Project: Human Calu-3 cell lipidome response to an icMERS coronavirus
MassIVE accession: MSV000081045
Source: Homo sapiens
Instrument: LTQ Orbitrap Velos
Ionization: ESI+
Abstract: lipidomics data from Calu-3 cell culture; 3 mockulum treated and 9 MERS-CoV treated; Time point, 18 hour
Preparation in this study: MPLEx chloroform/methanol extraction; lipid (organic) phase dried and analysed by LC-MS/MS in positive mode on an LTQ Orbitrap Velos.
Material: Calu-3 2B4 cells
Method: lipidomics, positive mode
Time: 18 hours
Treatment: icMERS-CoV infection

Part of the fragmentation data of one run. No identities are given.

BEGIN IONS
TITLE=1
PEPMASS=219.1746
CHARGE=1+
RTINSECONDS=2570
85.1218 49
107.0205 73
121.1068 142
123.1362 150
135.1555 192
137.1595 137
145.0172 48
149.1101 540
157.0752 45
159.0325 251
161.0747 130
162.1973 231
163.0916 462
177.1381 399
201.1152 999
202.1971 86
203.1381 319
END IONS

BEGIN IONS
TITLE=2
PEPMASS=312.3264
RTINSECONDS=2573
95.1134 21
126.0694 18
136.1109 18
151.9380 39
168.1059 23
172.2105 27
192.1390 19
198.8055 18
220.2658 21
227.0859 46
238.2141 49
249.0358 28
252.1523 56
253.1891 27
254.2905 25
256.2510 19
257.2663 18
266.1663 30
267.2473 70
270.1193 18
271.1566 40
276.1061 106
277.2102 45
280.1691 30
284.3076 28
294.2196 339
295.2159 204
312.3225 999
END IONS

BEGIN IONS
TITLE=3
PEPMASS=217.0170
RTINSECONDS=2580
111.1330 74
114.1534 44
133.0343 74
155.0161 509
156.1537 46
157.0333 999
157.9712 70
161.0363 159
173.0369 627
175.1681 230
175.9852 151
189.2388 64
199.0861 601
200.0942 62
END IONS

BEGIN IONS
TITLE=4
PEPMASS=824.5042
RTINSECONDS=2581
325.2000 82
326.1798 124
327.2560 54
368.2365 244
369.2298 258
370.2331 96
382.1982 75
383.1884 106
386.3045 120
387.2109 120
388.1660 87
586.4579 258
587.4434 871
588.4474 999
589.5538 46
590.5585 60
603.6177 47
604.4678 71
605.4399 337
606.5012 449
739.6086 103
766.6863 47
767.5255 177
768.5721 580
806.8244 82
END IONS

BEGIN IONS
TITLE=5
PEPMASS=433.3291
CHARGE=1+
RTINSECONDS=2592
85.0533 428
99.0319 227
127.0207 669
141.0274 703
148.9536 238
275.0650 999
289.1201 863
293.1678 269
307.1590 300
415.3967 69
END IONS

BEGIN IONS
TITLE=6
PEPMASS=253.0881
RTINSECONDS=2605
98.0971 88
101.1106 62
104.8768 57
108.9265 348
116.9682 190
126.9375 82
132.9625 123
138.1278 251
139.1108 108
140.8820 63
150.9565 109
150.9734 84
168.9838 999
178.1584 124
188.9414 68
193.0019 90
195.0366 167
196.1694 817
211.0309 171
216.9659 63
217.1585 80
223.9994 70
229.9229 134
235.1288 130
235.1667 175
235.2177 139
236.2005 235
239.9191 102
END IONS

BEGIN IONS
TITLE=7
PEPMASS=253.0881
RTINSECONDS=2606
151.0548 65
165.1742 52
168.9829 121
179.1461 42
193.0707 328
195.0205 435
196.2204 147
197.1967 81
207.1896 75
211.0064 590
235.1807 999
236.2627 227
END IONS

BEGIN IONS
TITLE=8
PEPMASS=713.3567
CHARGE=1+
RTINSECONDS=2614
337.4033 72
623.6243 44
628.1183 64
650.4447 109
653.5778 109
654.5408 105
694.2160 46
695.4236 157
696.4016 999
697.1254 44
END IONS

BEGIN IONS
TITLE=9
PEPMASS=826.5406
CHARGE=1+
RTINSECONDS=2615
605.6700 82
627.6567 999
725.6225 150
739.7161 44
741.5123 112
744.5607 54
766.6678 68
767.5095 49
768.6771 92
783.0306 53
792.7506 54
795.5629 44
808.6537 178
END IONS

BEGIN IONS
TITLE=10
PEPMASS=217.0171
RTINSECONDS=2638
111.0716 126
114.0598 57
115.0254 87
129.0555 68
155.0129 560
157.0477 999
158.0233 131
161.1353 41
173.1791 472
175.0404 71
175.9002 170
181.1211 42
189.1194 41
199.0425 712
END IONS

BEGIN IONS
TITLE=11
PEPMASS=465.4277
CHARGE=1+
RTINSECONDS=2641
111.0589 68
139.1146 41
253.2938 43
255.2974 46
283.2914 63
297.2194 62
309.3827 41
347.3858 46
375.3812 850
393.3793 999
405.3564 48
411.3530 287
419.4108 70
447.4466 462
448.3884 105
END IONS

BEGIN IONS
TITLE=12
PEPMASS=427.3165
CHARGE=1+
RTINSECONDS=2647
111.0415 110
129.0129 106
185.1522 227
189.0632 52
203.1640 68
217.1819 191
221.2378 66
231.1996 84
259.1536 188
269.1843 999
287.3246 279
297.3226 81
309.1674 61
315.3191 211
341.4056 65
349.1008 49
354.4330 52
355.3946 106
361.4179 52
365.3729 58
367.1870 306
368.7086 66
369.3961 82
371.4124 359
391.2185 135
408.4355 129
409.3940 830
410.4308 152
END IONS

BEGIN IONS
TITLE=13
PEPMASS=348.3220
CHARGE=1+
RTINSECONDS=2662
127.0693 43
138.0735 100
151.1169 97
153.1161 44
163.1866 43
180.0488 49
193.1750 56
195.0244 73
217.2188 73
224.1271 110
236.2985 82
240.1472 72
263.0067 70
264.1359 64
267.0880 160
288.1059 52
289.3278 152
290.8484 133
292.2733 201
306.2821 134
315.1978 62
322.0654 54
330.2947 999
346.4259 97
END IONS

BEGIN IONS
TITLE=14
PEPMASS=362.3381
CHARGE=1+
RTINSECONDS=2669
124.0618 103
136.0449 56
150.9550 90
167.1060 53
191.1626 76
193.1562 54
205.1922 60
221.1296 80
242.1652 94
248.1260 80
260.1923 61
261.2195 61
270.2466 57
277.0878 143
280.1871 94
281.2061 81
301.1936 87
302.3116 169
306.3261 190
307.1984 207
315.3112 55
318.1383 84
320.8256 144
322.1173 113
327.2986 79
334.2864 100
344.3239 999
345.3212 313
END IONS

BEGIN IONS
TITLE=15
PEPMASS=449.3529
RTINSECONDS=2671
85.0226 313
86.0471 113
99.0363 149
100.0372 87
109.0819 85
123.0542 109
141.0678 577
142.0196 414
143.1586 92
149.0365 114
149.9559 65
151.1402 83
167.0111 78
168.0667 74
289.1183 197
290.1876 400
291.1455 307
307.1417 211
308.1642 721
309.1746 845
377.3382 86
383.4572 79
389.2934 84
391.3912 175
405.4068 69
430.4502 71
431.3895 999
432.3757 76
END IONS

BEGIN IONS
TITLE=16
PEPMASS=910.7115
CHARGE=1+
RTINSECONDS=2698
219.1516 185
294.3031 278
314.3520 179
557.4515 198
585.2061 177
650.6279 999
651.5342 503
697.6885 182
700.5901 211
712.0771 213
724.7952 164
744.6815 252
809.6734 196
822.7589 200
823.7947 305
824.6968 170
825.9516 525
826.6682 485
828.8414 213
850.8150 544
851.4960 504
852.9525 163
865.2875 175
874.9973 300
892.1011 346
893.0339 670
893.9329 342
895.6956 280
END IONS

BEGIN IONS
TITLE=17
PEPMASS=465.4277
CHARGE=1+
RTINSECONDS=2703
357.4123 45
375.4146 450
393.3874 999
411.4006 214
447.4918 73
END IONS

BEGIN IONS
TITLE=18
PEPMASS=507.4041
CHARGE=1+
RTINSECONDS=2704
123.1540 64
419.4502 40
435.4449 74
447.3352 120
449.1057 86
450.1835 43
461.4991 44
471.4874 110
489.4906 999
490.4188 180
END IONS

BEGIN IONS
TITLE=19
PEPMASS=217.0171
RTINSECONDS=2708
95.0250 59
110.9320 112
114.0921 79
115.0614 53
121.0623 72
129.1008 74
147.0923 158
155.0228 503
156.0758 47
157.0693 999
158.0273 140
161.0344 49
173.0481 692
175.9990 66
189.1641 56
199.0592 687
END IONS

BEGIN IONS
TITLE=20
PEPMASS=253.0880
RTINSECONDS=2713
58.9586 245
111.0837 47
137.1385 41
138.1570 89
150.9796 49
165.0878 64
178.1782 42
193.0009 347
194.9621 729
196.0973 186
197.0902 54
210.9760 437
217.0989 114
225.1938 47
234.2938 41
235.1435 999
236.1096 124
END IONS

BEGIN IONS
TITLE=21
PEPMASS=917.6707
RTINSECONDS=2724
469.3701 564
470.3817 999
471.3784 568
END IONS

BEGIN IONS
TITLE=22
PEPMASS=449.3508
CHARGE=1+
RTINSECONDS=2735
85.0499 459
86.0609 197
99.1102 296
100.1297 173
123.1291 46
141.0733 999
142.0711 651
143.0735 185
149.0700 106
150.0110 49
151.0903 53
289.2150 443
290.2063 745
291.1624 800
307.2314 163
308.2408 461
309.2249 536
377.4128 44
383.3913 60
389.4150 41
391.4550 163
413.5094 47
430.5132 79
END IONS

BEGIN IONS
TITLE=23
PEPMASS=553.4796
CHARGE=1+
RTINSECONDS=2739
409.4148 84
463.4517 151
481.4566 999
535.5145 398
END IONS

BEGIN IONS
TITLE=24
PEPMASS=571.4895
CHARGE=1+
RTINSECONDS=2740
431.1096 240
432.1271 65
459.2880 46
511.2692 53
514.7260 72
515.3706 387
516.4784 50
552.7603 81
553.5184 999
554.6160 163
562.8280 72
END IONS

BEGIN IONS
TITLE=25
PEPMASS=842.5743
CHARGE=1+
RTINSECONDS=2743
246.2751 118
437.3364 102
463.3386 400
485.3812 160
500.7623 271
512.9377 163
518.6198 211
625.4237 109
657.6417 999
680.8123 90
700.6953 113
702.6356 103
719.6456 110
722.7606 282
723.7136 134
724.7699 165
728.6106 145
753.7235 100
755.6149 305
766.6569 97
782.7463 417
783.6783 239
784.7667 509
799.4572 100
800.4631 90
806.4394 92
824.7712 569
825.6385 211
END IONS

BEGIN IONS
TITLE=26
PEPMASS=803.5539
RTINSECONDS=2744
203.0536 66
204.0480 49
219.0931 999
220.0866 810
221.1023 195
730.4766 87
785.7042 127
786.5472 299
END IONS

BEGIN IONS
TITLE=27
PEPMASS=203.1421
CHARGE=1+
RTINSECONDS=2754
73.9763 70
91.0913 52
95.0589 158
101.9681 75
109.1217 190
121.1051 270
123.0443 179
133.1736 212
143.0629 542
150.0896 70
161.1975 999
167.0979 76
170.1664 110
173.1544 135
175.1170 761
185.0922 892
186.1321 191
187.0507 292
188.1257 205
END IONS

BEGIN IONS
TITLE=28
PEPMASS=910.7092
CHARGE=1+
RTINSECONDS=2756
282.9959 149
283.9950 88
285.1229 66
345.1677 107
472.3635 61
473.1954 152
474.1702 580
475.3171 98
491.3151 86
581.4218 96
628.5525 158
647.6049 125
648.5207 316
649.6031 494
650.6882 739
651.6493 67
691.8949 266
692.5192 584
693.9735 88
791.5472 999
792.4876 100
825.5941 69
829.5781 123
850.5811 198
851.3659 108
852.6504 76
868.1085 72
892.7432 136
END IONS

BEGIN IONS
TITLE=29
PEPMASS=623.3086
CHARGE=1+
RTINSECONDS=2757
249.2327 50
267.1880 754
321.9819 579
563.5356 50
567.3093 99
604.7021 89
605.6677 246
606.2998 999
END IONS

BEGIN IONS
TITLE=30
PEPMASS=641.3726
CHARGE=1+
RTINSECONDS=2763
195.0674 999
267.3129 79
283.2433 53
298.1570 121
314.9276 102
353.1639 83
363.3284 52
369.4102 51
386.4741 57
447.4544 52
469.5060 57
498.4762 63
509.6145 109
511.3559 67
517.5261 474
521.6465 54
525.5675 83
528.2720 57
565.5298 98
581.5114 94
583.4723 97
585.4122 72
595.4884 84
605.6794 57
610.8333 82
623.4745 914
624.5494 786
627.4853 66
END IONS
